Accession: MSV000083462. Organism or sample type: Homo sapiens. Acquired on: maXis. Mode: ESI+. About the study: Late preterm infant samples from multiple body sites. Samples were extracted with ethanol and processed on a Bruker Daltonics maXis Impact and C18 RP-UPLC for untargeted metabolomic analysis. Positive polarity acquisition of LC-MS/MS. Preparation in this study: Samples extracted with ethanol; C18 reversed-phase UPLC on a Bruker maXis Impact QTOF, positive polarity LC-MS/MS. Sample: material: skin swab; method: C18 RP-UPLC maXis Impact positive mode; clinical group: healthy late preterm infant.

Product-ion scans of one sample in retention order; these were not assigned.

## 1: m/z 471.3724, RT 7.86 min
```
191.1886:3
383.3418:3
425.3517:3
453.3461:14
454.3529:5
455.3532:3
469.3569:3
471.3794:100
```

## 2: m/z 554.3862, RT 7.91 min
```
133.0865:4
551.3238:3
551.3802:5
552.3858:3
554.3856:100
```

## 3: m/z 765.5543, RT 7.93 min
```
133.0844:1
337.1114:3
338.1201:1
449.2454:1
449.3149:14
450.3148:4
451.2751:11
451.3294:1
452.2813:4
763.4614:1
763.5195:2
765.5522:100
```

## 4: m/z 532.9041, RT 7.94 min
```
235.1362:7
530.3927:5
531.4014:100
```

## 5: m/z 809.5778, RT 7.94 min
```
184.0784:5
337.1159:7
383.3201:3
493.3405:3
495.2677:9
496.2772:3
807.5164:3
807.5713:5
809.5801:100
```

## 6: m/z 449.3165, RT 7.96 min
```
89.0604:2
131.0867:2
387.3366:2
395.2119:2
447.2793:4
449.3158:100
```

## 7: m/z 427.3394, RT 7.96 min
```
151.0761:14
199.1542:19
225.0854:16
243.1826:17
381.3260:100
382.3292:33
409.3225:15
```

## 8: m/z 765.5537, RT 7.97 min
```
337.1140:7
338.1164:2
365.1483:2
449.2664:2
449.3154:44
450.3181:10
451.2776:16
452.2831:2
762.4921:2
762.5253:2
763.4940:3
765.5538:100
```

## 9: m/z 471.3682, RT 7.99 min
```
149.1356:52
161.1369:50
171.1238:30
197.0135:48
369.3264:68
411.3315:100
412.3419:51
437.3480:39
453.3487:57
469.3563:60
```

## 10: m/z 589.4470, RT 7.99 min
```
133.0930:2
159.1204:1
289.2575:1
317.1777:1
411.3025:1
411.3734:40
412.3796:9
429.3801:1
587.3080:2
587.4061:2
589.4431:100
```

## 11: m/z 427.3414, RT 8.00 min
```
340.2837:83
381.3226:100
382.3185:37
```

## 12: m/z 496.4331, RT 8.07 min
```
85.1029:15
89.0621:25
133.0869:34
177.1145:14
261.1152:14
283.1856:17
365.2041:61
383.1414:25
385.1561:73
393.1982:13
439.2016:39
440.2104:14
441.2222:100
442.2212:19
493.3384:54
494.3567:32
494.5793:13
```

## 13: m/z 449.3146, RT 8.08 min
```
449.3148:100
```

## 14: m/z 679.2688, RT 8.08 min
```
337.1143:51
338.1126:7
365.1466:100
366.1517:22
367.1482:3
676.4716:2
677.2576:2
677.4991:65
```

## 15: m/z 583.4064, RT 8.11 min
```
117.0943:2
133.0893:3
313.2073:2
580.9019:3
581.3107:2
581.4244:2
583.4076:100
```

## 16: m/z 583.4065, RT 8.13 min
```
117.0928:2
505.3321:1
580.3868:3
581.3751:2
583.4068:100
```

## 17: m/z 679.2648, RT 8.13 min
```
133.1013:2
337.0585:2
337.1134:57
338.1186:8
365.1461:100
366.1500:20
367.1490:4
677.4988:60
```

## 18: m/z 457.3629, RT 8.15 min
```
109.1046:1
123.1215:2
147.1234:1
169.0202:1
233.1948:1
421.3571:3
422.3589:3
437.3511:3
439.3212:1
439.3706:2
441.3526:2
455.3649:12
457.3625:100
```

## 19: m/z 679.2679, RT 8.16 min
```
337.1131:45
338.1173:8
365.1460:100
366.1504:21
367.1435:3
677.5013:18
```

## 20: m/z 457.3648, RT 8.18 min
```
95.0877:3
127.0432:3
135.1191:2
149.0626:2
153.0215:4
199.0293:9
229.1603:2
283.2090:2
421.3566:8
422.3585:3
437.3525:10
438.3571:2
439.3723:6
455.3600:19
457.3622:100
```

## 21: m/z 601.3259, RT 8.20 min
```
177.0336:3
179.0733:14
213.0356:2
215.0487:2
259.0418:18
260.0423:1
315.1057:43
316.1098:5
369.1176:2
427.1963:2
443.1921:4
445.2038:2
471.1876:11
472.1912:3
499.2552:13
500.2577:3
501.2698:4
527.2502:17
528.2533:5
545.2614:17
546.2649:5
601.3253:100
```

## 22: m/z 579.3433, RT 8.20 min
```
152.9991:6
162.9833:9
180.9945:47
189.0000:3
199.0054:8
216.9966:8
219.0113:10
235.0066:35
237.0596:8
244.9903:21
263.0022:100
264.0055:9
275.0755:2
281.0131:3
291.0702:4
293.1208:3
319.0665:15
337.0759:3
347.1312:3
375.1300:7
393.1429:6
449.2046:8
```

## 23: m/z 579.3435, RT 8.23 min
```
145.0084:3
152.9994:7
162.9828:8
180.9945:47
191.0150:3
199.0053:10
216.9959:10
219.0102:8
235.0070:37
236.0098:3
237.0578:8
244.9910:21
263.0019:100
264.0061:10
281.0127:4
291.0697:3
293.1224:4
319.0668:13
337.0766:4
375.1311:5
393.1429:6
449.2025:7
```

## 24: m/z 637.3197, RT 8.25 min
```
147.1201:7
189.1677:2
239.0515:3
295.1182:3
337.0318:28
338.0345:3
393.0962:37
394.0991:5
469.1274:6
525.1915:36
526.1957:9
581.2554:100
582.2578:35
583.2617:7
637.3201:42
```

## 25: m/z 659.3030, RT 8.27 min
```
639.3304:2
657.4712:12
659.3026:100
```

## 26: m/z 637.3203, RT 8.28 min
```
147.1198:8
239.0542:5
295.1138:2
337.0317:30
338.0335:4
393.0965:38
394.0991:8
469.1306:6
525.1925:31
526.1945:9
581.2556:100
582.2587:34
583.2619:7
637.3201:36
```

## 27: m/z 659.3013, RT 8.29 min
```
657.4250:7
657.4652:15
659.3039:100
```

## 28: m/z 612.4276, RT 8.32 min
```
117.0936:2
133.0903:2
180.9951:2
259.0432:2
269.1454:3
283.2702:4
389.1794:2
561.2416:2
561.2727:2
609.3391:2
609.4287:2
610.3506:2
610.4189:2
612.4271:100
```

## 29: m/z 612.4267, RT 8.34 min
```
117.0910:2
180.9980:2
265.1224:2
269.1399:2
283.2740:3
315.1030:2
317.1801:2
389.2577:1
417.2449:1
505.3492:1
609.3521:2
609.4257:2
610.3579:2
610.4349:1
612.4271:100
```

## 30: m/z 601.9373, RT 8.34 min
```
175.1351:6
177.0327:6
179.0718:29
241.0329:4
259.0409:31
260.0460:4
315.1044:100
316.1055:10
365.1461:7
427.1995:5
443.1928:10
447.2979:6
471.1860:22
472.1885:6
499.2562:28
500.2584:8
501.2721:11
527.2492:32
528.2516:13
545.2607:46
546.2679:11
563.3896:5
```

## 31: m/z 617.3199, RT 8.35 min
```
179.0716:12
259.0397:14
269.1430:26
275.0322:10
315.1061:35
331.9594:8
351.9742:11
389.1776:13
393.9799:24
413.9870:12
415.9779:11
455.9968:22
476.0023:25
478.0009:35
540.0195:100
543.2473:9
558.0313:29
561.2524:18
613.9287:15
614.4448:14
615.4396:9
617.3185:95
```

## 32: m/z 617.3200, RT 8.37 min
```
179.0738:10
259.0417:10
269.1418:19
275.0347:6
315.1042:28
331.9626:7
351.9700:7
389.1805:14
393.9796:16
413.9849:7
415.9805:8
455.9958:16
476.0036:19
478.0004:25
540.0170:75
543.2457:7
558.0314:24
561.2551:11
613.9294:8
614.4465:8
615.4417:8
617.3198:100
```

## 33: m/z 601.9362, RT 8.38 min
```
117.0922:23
175.1351:21
179.0720:26
259.0417:42
313.2091:14
315.1046:100
316.1056:14
331.2177:14
365.1428:16
389.2602:23
390.2622:9
443.1906:10
447.2987:16
471.1850:28
499.2570:28
501.2690:14
505.3477:19
527.2498:40
545.2626:49
546.2618:15
563.3900:23
599.4276:16
```

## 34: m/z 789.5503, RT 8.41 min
```
337.1143:8
338.1139:3
365.1425:3
475.3329:4
551.3346:4
787.5199:3
789.5488:100
```

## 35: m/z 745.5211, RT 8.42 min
```
81.0716:1
309.2834:1
337.1105:2
365.1464:1
742.5245:1
743.4706:1
743.5189:2
745.5221:100
```

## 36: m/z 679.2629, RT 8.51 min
```
309.2880:11
337.1117:52
338.1149:9
365.1444:100
366.1465:26
367.1441:3
675.4906:2
676.5198:3
677.4216:5
677.5054:5
```

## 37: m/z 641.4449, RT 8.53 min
```
117.0927:2
325.2052:2
337.1063:1
338.1194:1
621.4280:1
639.4258:3
639.9298:2
641.4465:100
```

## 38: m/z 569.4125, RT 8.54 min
```
368.3583:5
567.3779:9
569.4137:100
```

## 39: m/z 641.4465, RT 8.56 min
```
117.0912:1
175.1389:2
305.1656:2
325.2121:2
337.1114:1
447.2989:1
563.3875:1
621.4200:1
638.9521:1
639.4259:3
639.8984:1
641.4478:100
```

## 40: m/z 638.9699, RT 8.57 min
```
109.1042:52
117.0940:100
157.1049:55
175.1369:47
291.2207:41
309.2840:73
310.2910:76
337.1088:38
365.1490:39
389.2624:59
447.3011:48
505.3422:41
621.4316:39
635.4333:45
635.4763:58
637.3741:42
637.4139:49
```

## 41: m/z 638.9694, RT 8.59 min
```
117.0943:50
175.1369:56
305.1626:49
309.2862:97
310.2961:43
325.2076:59
337.1130:100
389.2538:42
447.3051:59
505.3331:57
621.4353:46
637.4357:56
```

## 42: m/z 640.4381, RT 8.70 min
```
115.0763:4
325.2045:6
337.1165:4
637.3493:6
637.4370:4
640.4370:100
```

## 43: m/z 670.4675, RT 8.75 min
```
175.1358:2
186.1299:1
325.2101:1
366.1598:1
389.2620:1
447.2950:1
505.3257:1
563.3945:1
667.4080:3
667.5217:3
668.4385:2
668.5366:2
670.4675:100
```

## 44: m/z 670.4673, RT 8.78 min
```
175.1398:1
337.1111:1
371.2448:1
389.2618:1
447.3107:1
505.3468:1
563.3854:1
621.4323:1
667.4312:2
667.5327:2
668.4181:1
670.4661:100
```

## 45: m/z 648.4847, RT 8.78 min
```
79.0664:4
87.0457:5
97.0641:2
99.0810:3
108.0844:5
115.0770:4
117.0912:12
137.1074:2
157.1247:4
175.1361:7
233.1842:5
251.1941:2
337.1114:100
338.1134:14
645.4286:4
645.5008:6
646.5132:3
```

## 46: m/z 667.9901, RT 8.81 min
```
117.0968:44
175.1347:66
186.1288:39
233.1801:52
389.2630:84
447.3047:83
505.3387:50
563.3871:100
621.4283:38
665.4677:52
665.5139:98
666.4449:36
```

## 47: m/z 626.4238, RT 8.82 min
```
456.9983:2
477.0027:3
478.9994:3
540.0172:4
541.0164:8
559.0273:5
622.0358:4
623.0436:100
623.3956:3
624.0451:27
624.3885:3
626.4189:15
```

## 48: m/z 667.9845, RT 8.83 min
```
117.0922:100
175.1376:62
233.1760:58
365.1322:39
389.2588:83
407.2155:47
447.3027:96
448.3007:53
563.3857:44
664.4757:54
665.3995:64
665.4371:75
665.5016:62
```

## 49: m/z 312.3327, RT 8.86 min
```
88.0765:14
105.0350:15
135.0843:5
149.0617:42
312.3318:100
```

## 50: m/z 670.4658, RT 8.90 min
```
115.0773:2
151.0027:2
197.0127:5
621.4207:2
667.3515:2
667.4172:5
667.5054:4
668.4125:3
668.4623:4
670.4655:100
```

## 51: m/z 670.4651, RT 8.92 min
```
187.0327:3
197.0108:7
365.1446:4
447.2993:3
667.0817:3
667.4099:13
667.5382:4
668.4241:6
668.9139:3
668.9504:4
670.4661:100
```

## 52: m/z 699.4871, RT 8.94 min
```
117.0919:2
175.1377:1
233.1809:1
313.2029:1
337.1124:1
349.1888:1
384.3257:1
389.2512:1
459.3361:1
505.3401:1
679.4764:1
697.4755:2
697.9734:1
699.4860:100
```

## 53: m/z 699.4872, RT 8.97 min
```
117.0930:1
186.1274:1
233.1804:1
313.2006:1
389.2604:1
390.2581:1
401.3536:1
447.3035:2
459.3219:1
460.3386:1
505.3441:2
563.3778:1
679.4732:1
697.4677:1
697.5251:1
699.4862:100
```

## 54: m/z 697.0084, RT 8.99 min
```
117.0928:100
157.1027:53
175.1364:65
186.1211:29
233.1772:53
313.2046:73
337.1117:46
389.2547:73
447.2977:62
448.2961:33
459.3314:47
466.0140:28
505.3458:53
563.3865:91
621.4286:70
622.4276:31
679.4666:45
695.4809:31
```

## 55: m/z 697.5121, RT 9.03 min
```
117.0936:32
175.1344:14
186.1253:20
337.1106:8
384.3318:100
385.3372:24
389.2511:21
401.3607:70
447.3049:18
503.3398:11
505.3360:13
561.3765:9
563.3727:10
621.4257:19
665.6042:42
666.6130:15
679.4666:9
680.4785:10
695.4695:14
```

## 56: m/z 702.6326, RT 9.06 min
```
105.0718:3
117.0727:2
131.0865:3
355.3062:5
365.1403:6
367.3042:2
384.3329:85
385.3374:24
386.3384:3
401.3590:35
402.3618:10
665.6083:26
666.6098:10
667.6166:3
698.9816:12
699.3868:2
699.4864:100
699.9891:77
700.4890:35
700.9929:12
```

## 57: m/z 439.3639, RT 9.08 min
```
95.0863:2
119.0879:2
121.0973:2
123.1214:2
133.1031:4
135.0837:3
137.1322:4
149.0971:6
149.1363:5
159.1205:3
187.1524:3
189.1707:3
191.1510:2
193.1613:3
233.1594:4
233.1912:4
283.2031:3
287.2422:9
288.2430:3
301.2209:5
421.3674:2
439.3656:100
```

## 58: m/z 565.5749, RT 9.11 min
```
281.3013:17
282.2838:100
283.2871:27
299.3109:27
300.3114:5
309.3326:17
310.3154:83
311.3202:28
327.3420:24
328.3495:7
563.3734:7
565.5768:10
```

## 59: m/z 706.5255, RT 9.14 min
```
99.0792:9
108.0865:19
115.0762:15
117.0921:37
137.1064:11
157.1236:12
175.1370:18
233.1802:13
365.1419:100
366.1461:10
367.2782:6
385.3350:15
386.3432:11
401.3705:5
667.6173:7
702.9655:10
703.4543:17
703.5323:17
703.6421:15
704.5466:8
704.6447:9
```

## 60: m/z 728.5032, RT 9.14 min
```
175.1328:2
186.1298:2
313.2063:1
389.2599:2
447.3013:2
505.3467:2
563.3856:2
621.4305:2
725.4835:2
728.5063:100
```

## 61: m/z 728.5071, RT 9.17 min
```
99.0797:1
117.0900:1
175.1369:1
186.1260:1
233.1780:1
331.2188:1
337.1069:1
389.2569:2
445.2868:1
447.3008:1
505.3449:1
563.3837:1
564.3865:1
621.4309:1
679.4674:1
724.9825:1
725.4835:1
725.9824:1
726.4989:1
728.5062:100
```

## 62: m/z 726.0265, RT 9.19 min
```
115.0770:26
117.0928:83
157.1066:48
157.1270:45
175.1322:48
186.1267:54
215.1521:38
331.2133:25
371.2484:35
389.2592:70
447.3003:89
448.2890:28
505.3464:64
506.3505:27
563.3832:56
564.3914:37
621.4260:68
679.4744:43
723.3968:100
723.6058:57
724.4088:61
724.4753:68
```

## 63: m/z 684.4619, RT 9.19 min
```
339.1164:3
364.3697:6
365.1438:3
366.1466:5
381.3896:24
382.3874:7
645.6395:27
646.6424:17
661.4575:5
680.9504:5
681.4402:6
681.5059:4
684.4636:100
```
